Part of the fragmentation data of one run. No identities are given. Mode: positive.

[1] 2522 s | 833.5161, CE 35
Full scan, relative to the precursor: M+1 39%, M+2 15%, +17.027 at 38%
317.047 27
554.954 14
573.387 100
577.155 9
653.014 11
695.341 12
735.297 11
759.402 33
807.402 12
808.633 27
809.734 79
810.693 17
815.269 52
818.260 9

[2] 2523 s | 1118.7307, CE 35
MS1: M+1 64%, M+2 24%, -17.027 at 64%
652.334 33
763.515 46
828.573 53
833.631 48
881.480 20
1008.830 15
1061.682 25
1073.573 100
1101.760 37

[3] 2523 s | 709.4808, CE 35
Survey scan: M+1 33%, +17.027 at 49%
453.289 3
579.531 3
595.537 3
596.706 11
597.454 100
611.573 3
691.525 2

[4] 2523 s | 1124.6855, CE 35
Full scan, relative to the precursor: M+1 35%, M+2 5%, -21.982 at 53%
949.600 2
994.551 5
995.681 8
1038.616 3
1065.630 66
1066.601 100
1095.769 3
1096.774 3
1105.658 15
1106.645 26

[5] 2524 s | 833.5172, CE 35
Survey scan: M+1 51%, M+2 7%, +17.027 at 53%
317.124 31
573.427 100
574.748 16
670.511 14
680.205 17
751.187 17
759.125 25
760.072 26
782.247 21
786.550 27
801.171 32
809.446 59
810.378 34
815.408 28

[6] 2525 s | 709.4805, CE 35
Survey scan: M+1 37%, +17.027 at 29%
596.074 6
597.411 100
611.423 3
691.503 6

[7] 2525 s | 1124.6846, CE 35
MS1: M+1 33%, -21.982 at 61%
863.525 2
994.578 7
995.684 7
1037.673 3
1038.649 3
1065.609 90
1066.594 100
1095.611 4
1096.676 4
1105.636 23
1106.586 26

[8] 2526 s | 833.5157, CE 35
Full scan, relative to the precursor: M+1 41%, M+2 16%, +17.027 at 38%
317.257 88
572.723 52
573.424 100
577.343 21
589.339 20
633.052 17
695.418 30
702.627 43
751.325 26
759.052 74
808.493 52
809.562 88
810.512 36
815.406 74

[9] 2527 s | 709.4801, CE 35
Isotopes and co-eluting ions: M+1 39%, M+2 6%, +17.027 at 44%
597.418 100
691.301 3

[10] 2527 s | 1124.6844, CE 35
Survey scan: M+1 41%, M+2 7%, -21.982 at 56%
994.631 4
995.587 8
1038.596 3
1065.639 44
1066.627 100
1095.592 2
1096.639 4
1105.668 9
1106.653 26

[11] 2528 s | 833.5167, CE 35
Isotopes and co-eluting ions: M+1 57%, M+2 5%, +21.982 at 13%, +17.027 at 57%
521.558 16
573.521 100
590.773 20
670.602 27
695.434 18
728.524 25
758.777 25
801.550 19
808.289 23
809.345 95
810.279 73
811.479 19
815.321 23
825.467 25

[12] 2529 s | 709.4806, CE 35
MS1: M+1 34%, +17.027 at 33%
579.521 2
597.418 100

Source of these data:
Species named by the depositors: Brassica oleracea var. capitata
Instrument: LTQ-FT (Thermo Fisher Scientific)
Run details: organism: Brassica oleracea var. capitata; cultivar: Kinkei201gou; tissue: leaf
Dataset: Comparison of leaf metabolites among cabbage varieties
